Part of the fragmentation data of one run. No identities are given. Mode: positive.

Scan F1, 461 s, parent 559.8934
data = {133.082: 63, 159.047: 57, 287.143: 38, 313.304: 35, 314.281: 43, 335.856: 52, 453.187: 55, 557.329: 40, 557.396: 51, 558.340: 100}

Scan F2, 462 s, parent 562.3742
data = {181.067: 17, 310.287: 15, 315.201: 18, 388.883: 16, 442.839: 17, 447.277: 15, 506.962: 23, 559.135: 27, 559.364: 20, 562.369: 100}

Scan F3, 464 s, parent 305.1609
data = {190.059: 10, 303.135: 10, 305.159: 100}

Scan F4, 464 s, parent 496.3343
data = {109.103: 76, 216.128: 71, 241.134: 78, 291.124: 82, 361.351: 86, 387.290: 100, 451.504: 98, 486.340: 74, 493.348: 70, 493.820: 100}

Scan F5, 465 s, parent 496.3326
data = {177.111: 9, 180.188: 12, 231.173: 9, 262.122: 11, 321.203: 10, 400.831: 9, 447.846: 12, 479.337: 10, 494.363: 25, 496.334: 100}

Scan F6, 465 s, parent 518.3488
data = {150.967: 82, 154.998: 61, 177.118: 63, 201.108: 75, 317.270: 63, 396.145: 65, 456.155: 74, 500.809: 100, 507.286: 74, 516.794: 81}

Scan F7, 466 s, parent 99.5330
data = {88.026: 100}

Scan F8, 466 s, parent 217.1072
data = {200.927: 15, 217.105: 100}

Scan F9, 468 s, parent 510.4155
data = {119.085: 21, 271.934: 14, 282.149: 10, 319.929: 14, 456.940: 14, 492.302: 15, 507.344: 18, 507.495: 12, 508.830: 13, 510.409: 100}

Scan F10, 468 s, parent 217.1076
data = {175.975: 13, 176.117: 13, 194.960: 12, 217.106: 100}

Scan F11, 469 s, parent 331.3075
data = {77.019: 20, 131.077: 19, 145.101: 23, 227.181: 19, 255.885: 25, 281.234: 18, 296.916: 20, 313.310: 18, 329.196: 20, 331.303: 100}

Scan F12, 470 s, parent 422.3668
data = {235.087: 78, 241.159: 100, 241.918: 58, 309.910: 82, 361.838: 54, 378.856: 53, 392.333: 95, 400.230: 88, 405.230: 76}

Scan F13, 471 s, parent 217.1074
data = {204.255: 4, 217.104: 100}

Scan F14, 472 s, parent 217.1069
data = {91.874: 3, 192.945: 13, 199.084: 3, 200.919: 10, 217.104: 100}

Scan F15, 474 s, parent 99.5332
data = {88.023: 100, 99.532: 91}

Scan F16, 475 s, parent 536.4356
data = {161.821: 4, 199.128: 4, 215.138: 9, 237.104: 8, 268.162: 6, 299.112: 5, 469.378: 4, 519.296: 9, 534.339: 5, 536.429: 100}

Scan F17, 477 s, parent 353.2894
data = {131.088: 44, 237.844: 17, 238.213: 36, 313.292: 40, 331.309: 100, 334.873: 59}

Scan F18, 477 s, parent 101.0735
data = {100.077: 24, 101.072: 100}

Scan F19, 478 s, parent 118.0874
data = {117.111: 23, 118.089: 100, 118.108: 37}

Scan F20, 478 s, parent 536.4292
data = {194.069: 6, 195.100: 8, 249.995: 7, 295.107: 6, 307.119: 9, 341.300: 6, 496.731: 6, 500.451: 6, 533.723: 9, 536.430: 100}

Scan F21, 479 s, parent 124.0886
data = {123.062: 14, 123.090: 12, 124.088: 100}

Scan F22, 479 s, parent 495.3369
data = {173.162: 9, 251.122: 9, 286.222: 8, 287.152: 10, 311.303: 9, 317.242: 11, 348.749: 11, 378.815: 8, 493.340: 20, 495.342: 100}

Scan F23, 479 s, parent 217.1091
data = {192.967: 100, 203.127: 70}

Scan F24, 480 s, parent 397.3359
data = {213.968: 24, 223.124: 100, 267.305: 12, 272.872: 77, 333.914: 65, 387.246: 24, 395.215: 64, 395.381: 63, 395.421: 42}

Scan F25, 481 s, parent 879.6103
data = {285.279: 7, 352.743: 9, 450.040: 6, 632.761: 6, 678.731: 7, 714.703: 7, 809.472: 6, 847.663: 6, 877.596: 8, 879.601: 100}

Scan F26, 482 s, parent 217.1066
data = {200.383: 5, 201.031: 8, 217.106: 100}

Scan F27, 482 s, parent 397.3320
data = {260.004: 17, 288.115: 7, 333.830: 12, 354.870: 19, 395.175: 11, 397.329: 100}

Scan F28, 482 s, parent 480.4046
data = {175.147: 3, 197.123: 3, 221.160: 3, 230.926: 4, 323.061: 5, 337.275: 3, 416.841: 3, 433.848: 4, 465.309: 3, 480.402: 100}

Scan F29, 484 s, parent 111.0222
data = {79.019: 83, 89.005: 76, 100.011: 100, 106.014: 97, 109.019: 76}

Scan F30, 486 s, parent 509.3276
data = {113.129: 32, 133.084: 24, 271.153: 27, 375.202: 21, 375.225: 23, 473.318: 21, 507.290: 33, 507.328: 41, 507.490: 22, 509.323: 100}

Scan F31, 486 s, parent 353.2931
data = {99.063: 57, 111.074: 9, 123.135: 65, 218.931: 69, 240.927: 74, 282.287: 52, 307.873: 54, 331.297: 100, 351.256: 28, 351.288: 40}

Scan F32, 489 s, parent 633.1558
data = {97.101: 5, 177.118: 6, 277.156: 4, 305.249: 6, 338.872: 5, 601.442: 5, 630.534: 4, 631.439: 11, 631.474: 16, 633.149: 100}

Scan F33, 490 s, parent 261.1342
data = {156.891: 7, 169.021: 8, 240.915: 9, 261.130: 100}

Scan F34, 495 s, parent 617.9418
data = {127.063: 30, 140.072: 27, 179.116: 32, 460.767: 35, 473.343: 46, 515.357: 100, 516.356: 43, 594.370: 28, 615.440: 95, 617.935: 41}

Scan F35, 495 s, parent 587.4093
data = {89.061: 74, 133.086: 83, 177.108: 69, 188.105: 83, 287.142: 40, 333.178: 52, 554.372: 84, 554.873: 50, 584.408: 43, 585.435: 100}

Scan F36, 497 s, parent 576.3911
data = {89.059: 3, 117.091: 3, 133.083: 7, 221.121: 3, 439.248: 4, 499.802: 3, 566.395: 3, 573.894: 11, 574.409: 4, 576.384: 100}

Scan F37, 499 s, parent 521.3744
data = {85.104: 48, 90.063: 85, 113.135: 66, 123.121: 55, 133.087: 100, 177.115: 61, 332.185: 54, 466.264: 43, 518.835: 53, 521.378: 49}

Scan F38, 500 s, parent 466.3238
data = {111.119: 4, 133.081: 3, 155.177: 3, 177.106: 3, 225.074: 3, 329.188: 5, 443.296: 3, 455.330: 12, 460.433: 3, 466.320: 100}

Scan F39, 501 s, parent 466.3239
data = {89.070: 2, 133.086: 1, 177.117: 2, 178.123: 2, 221.137: 1, 232.134: 2, 329.687: 2, 437.231: 2, 463.310: 2, 466.319: 100}

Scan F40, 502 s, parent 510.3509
data = {240.915: 31, 342.769: 22, 398.071: 23, 401.338: 34, 451.815: 33, 465.826: 24, 487.296: 32, 492.825: 27, 507.877: 29, 510.346: 100}

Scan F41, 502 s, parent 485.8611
data = {141.171: 53, 177.120: 75, 195.121: 56, 196.087: 51, 205.148: 47, 211.124: 45, 351.197: 100, 351.696: 47, 478.368: 53, 481.268: 44}

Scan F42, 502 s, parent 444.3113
data = {80.949: 4, 87.042: 4, 89.056: 4, 177.113: 4, 189.048: 6, 292.732: 4, 312.171: 5, 342.766: 4, 433.317: 4, 444.309: 100}

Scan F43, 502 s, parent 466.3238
data = {89.059: 5, 133.075: 4, 158.966: 4, 177.111: 3, 288.874: 3, 325.062: 3, 329.190: 4, 333.953: 4, 359.958: 3, 466.318: 100}

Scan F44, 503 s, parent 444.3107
data = {85.104: 100, 222.143: 88, 239.143: 89, 243.146: 64, 310.887: 86, 315.658: 83, 387.373: 55, 433.322: 73, 435.295: 66, 441.794: 74}

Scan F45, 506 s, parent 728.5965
data = {113.130: 6, 133.088: 8, 177.114: 17, 283.184: 6, 297.326: 4, 395.819: 5, 471.277: 5, 711.563: 13, 712.574: 12, 728.591: 100}

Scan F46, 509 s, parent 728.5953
data = {133.090: 83, 184.895: 76, 211.094: 77, 229.138: 93, 251.137: 78, 278.897: 81, 342.350: 100, 403.376: 77, 626.676: 90, 680.709: 81}

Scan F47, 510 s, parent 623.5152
data = {89.060: 40, 133.084: 47, 223.160: 28, 341.340: 21, 342.754: 25, 385.380: 21, 562.921: 21, 576.515: 22, 621.436: 22, 623.516: 100}

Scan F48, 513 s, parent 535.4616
data = {89.065: 29, 133.086: 100, 179.127: 23, 219.213: 18, 283.174: 23, 342.338: 26, 413.305: 19, 511.352: 25, 532.353: 30, 533.384: 34}

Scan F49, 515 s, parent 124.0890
data = {83.059: 3, 124.088: 100}

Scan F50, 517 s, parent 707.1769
data = {156.096: 48, 220.868: 41, 283.177: 53, 537.476: 43, 538.803: 47, 598.751: 39, 626.764: 49, 689.680: 48, 704.543: 46, 705.599: 100}

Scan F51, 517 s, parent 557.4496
data = {306.962: 9, 420.805: 6, 428.757: 10, 444.774: 8, 461.810: 9, 462.774: 8, 478.710: 7, 487.819: 10, 520.735: 9, 555.423: 100}

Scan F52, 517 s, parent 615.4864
data = {81.032: 7, 157.122: 11, 184.886: 8, 273.183: 6, 283.274: 7, 284.815: 13, 597.886: 8, 611.910: 6, 612.427: 17, 615.483: 100}

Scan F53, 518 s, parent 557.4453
data = {278.906: 9, 321.238: 8, 322.872: 7, 450.821: 7, 463.692: 6, 519.742: 8, 539.473: 7, 555.424: 100, 555.543: 7, 557.439: 93}

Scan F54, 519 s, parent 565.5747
data = {281.296: 18, 282.283: 100, 283.286: 14, 299.305: 22, 309.328: 22, 310.307: 66, 312.316: 11, 327.338: 26, 363.936: 11, 424.340: 11}

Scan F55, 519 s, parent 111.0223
data = {104.498: 100}

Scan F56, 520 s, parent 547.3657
data = {81.030: 24, 286.131: 22, 455.326: 20, 484.732: 23, 531.356: 86, 531.850: 35, 532.349: 45, 544.889: 22, 545.368: 22, 547.363: 100}

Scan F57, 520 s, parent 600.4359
data = {164.108: 83, 173.156: 100, 231.196: 52, 233.174: 73, 282.913: 54, 290.230: 64, 343.190: 60, 369.261: 51, 371.246: 80, 494.791: 48}

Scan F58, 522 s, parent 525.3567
data = {75.046: 29, 180.898: 33, 183.059: 33, 240.229: 37, 245.845: 30, 329.137: 31, 462.805: 37, 509.329: 35, 510.353: 67, 525.355: 100}

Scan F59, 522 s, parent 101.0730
data = {101.071: 100, 101.090: 23}

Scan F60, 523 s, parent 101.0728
data = {94.257: 9, 101.071: 100}

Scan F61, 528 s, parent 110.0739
data = {109.077: 18, 109.514: 6, 110.073: 100}

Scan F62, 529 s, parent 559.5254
data = {199.080: 29, 330.898: 20, 376.894: 33, 378.841: 18, 438.846: 18, 444.806: 18, 496.815: 21, 499.100: 25, 556.383: 24, 557.453: 100}

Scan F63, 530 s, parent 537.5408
data = {281.305: 13, 282.278: 100, 283.282: 25, 299.305: 15, 299.340: 17, 300.316: 9, 308.891: 10, 310.302: 10, 421.233: 12, 537.544: 80}

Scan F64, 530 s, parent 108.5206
data = {108.085: 100}

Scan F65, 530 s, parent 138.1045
data = {121.075: 14, 138.104: 100}

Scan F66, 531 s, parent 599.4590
data = {247.168: 90, 287.147: 96, 287.257: 85, 320.859: 78, 342.857: 91, 465.242: 69, 566.877: 67, 582.693: 100, 597.419: 67, 597.617: 86}

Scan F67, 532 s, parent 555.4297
data = {80.950: 8, 109.103: 6, 204.059: 6, 444.788: 6, 458.717: 5, 458.810: 8, 478.809: 8, 496.795: 5, 553.436: 13, 555.424: 100}

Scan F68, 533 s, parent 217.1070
data = {90.979: 12, 145.933: 1, 160.088: 11, 175.097: 8, 201.123: 7, 203.229: 1, 217.107: 100}

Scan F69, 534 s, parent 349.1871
data = {214.283: 4, 329.013: 10, 349.190: 100}

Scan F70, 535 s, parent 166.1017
data = {124.082: 19, 125.091: 75, 148.079: 44, 149.083: 53, 166.099: 100}

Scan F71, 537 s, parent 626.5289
data = {82.925: 43, 88.089: 29, 141.165: 36, 148.939: 45, 209.010: 31, 514.740: 32, 559.515: 42, 580.736: 29, 609.379: 45, 626.527: 100}

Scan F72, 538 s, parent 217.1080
data = {90.978: 14, 135.929: 6, 200.149: 3, 200.921: 13, 201.932: 8, 217.106: 100}

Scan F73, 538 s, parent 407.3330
data = {89.997: 11, 99.043: 9, 174.988: 9, 184.883: 9, 190.923: 13, 239.129: 11, 256.931: 12, 286.171: 8, 405.256: 11, 407.332: 100}

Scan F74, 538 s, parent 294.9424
data = {90.977: 60, 158.966: 100, 175.003: 33, 213.119: 25, 267.004: 13}

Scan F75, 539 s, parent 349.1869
data = {110.972: 3, 160.911: 14, 208.960: 9, 231.018: 10, 278.904: 7, 293.160: 8, 305.207: 10, 347.134: 9, 349.184: 100}

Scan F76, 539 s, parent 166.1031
data = {83.060: 56, 123.097: 23, 124.087: 37, 124.106: 5, 125.080: 33, 137.106: 31, 166.100: 100}

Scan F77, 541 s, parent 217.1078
data = {90.973: 6, 160.078: 10, 200.926: 9, 217.106: 100}

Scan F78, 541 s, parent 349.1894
data = {151.080: 100, 267.252: 55, 302.874: 55, 320.193: 35, 347.309: 69}

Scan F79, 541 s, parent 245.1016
data = {124.089: 21, 179.979: 29, 224.115: 32, 228.153: 10, 245.100: 100}

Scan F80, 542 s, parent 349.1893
data = {164.073: 64, 235.003: 37, 347.163: 43, 347.215: 100}

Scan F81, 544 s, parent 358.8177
data = {154.978: 11, 184.889: 80, 190.906: 93, 195.140: 52, 208.911: 100, 324.805: 52, 344.156: 45, 357.210: 88}

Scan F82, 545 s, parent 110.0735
data = {109.022: 19, 109.077: 100, 109.099: 14, 110.072: 47, 110.093: 18}

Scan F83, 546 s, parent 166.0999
data = {120.081: 27, 121.957: 28, 122.081: 15, 124.084: 100, 147.926: 13}

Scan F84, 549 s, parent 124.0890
data = {83.062: 3, 124.087: 100}

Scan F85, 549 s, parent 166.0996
data = {165.110: 15, 166.098: 100, 166.562: 4}

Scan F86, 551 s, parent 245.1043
data = {90.975: 33, 107.971: 100, 205.141: 42, 217.118: 53}

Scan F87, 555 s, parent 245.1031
data = {107.969: 23, 124.093: 50, 162.038: 15, 243.282: 27, 245.103: 100}

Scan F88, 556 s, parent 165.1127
data = {106.905: 25, 165.113: 100}

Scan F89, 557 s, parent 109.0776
data = {109.051: 9, 109.078: 100, 109.195: 2}

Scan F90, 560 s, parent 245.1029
data = {108.969: 70, 124.088: 67, 132.953: 77, 134.986: 39, 143.973: 57, 163.101: 100, 187.121: 43, 231.158: 25}

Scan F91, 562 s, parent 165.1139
data = {124.085: 89, 165.114: 100}

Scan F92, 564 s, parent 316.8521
data = {150.939: 25, 158.965: 26, 190.091: 50, 300.984: 39, 301.086: 43, 315.179: 100}

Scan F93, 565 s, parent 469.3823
data = {211.237: 16, 232.953: 21, 250.180: 16, 285.809: 18, 287.178: 29, 300.887: 18, 301.114: 20, 352.796: 22, 422.782: 23, 469.383: 100}

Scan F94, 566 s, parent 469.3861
data = {104.969: 14, 107.965: 13, 273.053: 9, 287.180: 11, 299.875: 10, 408.223: 7, 422.794: 9, 423.797: 12, 424.795: 8, 469.380: 100}

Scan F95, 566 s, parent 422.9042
data = {90.974: 40, 222.913: 90, 240.918: 100, 246.892: 37, 262.901: 38, 308.905: 54, 320.065: 45, 350.906: 38, 360.846: 72, 376.891: 43}

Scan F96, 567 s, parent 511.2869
data = {142.938: 100, 170.039: 21, 218.935: 21, 238.133: 35, 272.979: 26, 287.176: 22, 328.864: 24, 469.389: 28, 472.946: 29, 511.282: 26}

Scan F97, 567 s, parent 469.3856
data = {135.004: 48, 184.894: 42, 283.168: 42, 287.176: 100, 301.908: 43, 344.808: 38, 419.176: 37, 423.789: 39, 424.788: 39, 441.794: 35}

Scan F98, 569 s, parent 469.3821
data = {90.973: 12, 148.041: 16, 204.988: 14, 261.128: 12, 287.172: 19, 340.850: 14, 346.808: 14, 422.788: 9, 453.343: 15, 469.377: 100}

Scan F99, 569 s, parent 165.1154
data = {106.023: 100}

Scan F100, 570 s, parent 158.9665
data = {90.978: 100, 158.965: 22}

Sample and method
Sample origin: Homo sapiens
Mass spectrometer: maXis
This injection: method: C18 reverse phase, ESI positive, maXis; material: facial skin swab; extract: ethanol-water 1:1; clinical group: healthy
Study: Shiseido skin samples
Tags: skin, beauty products
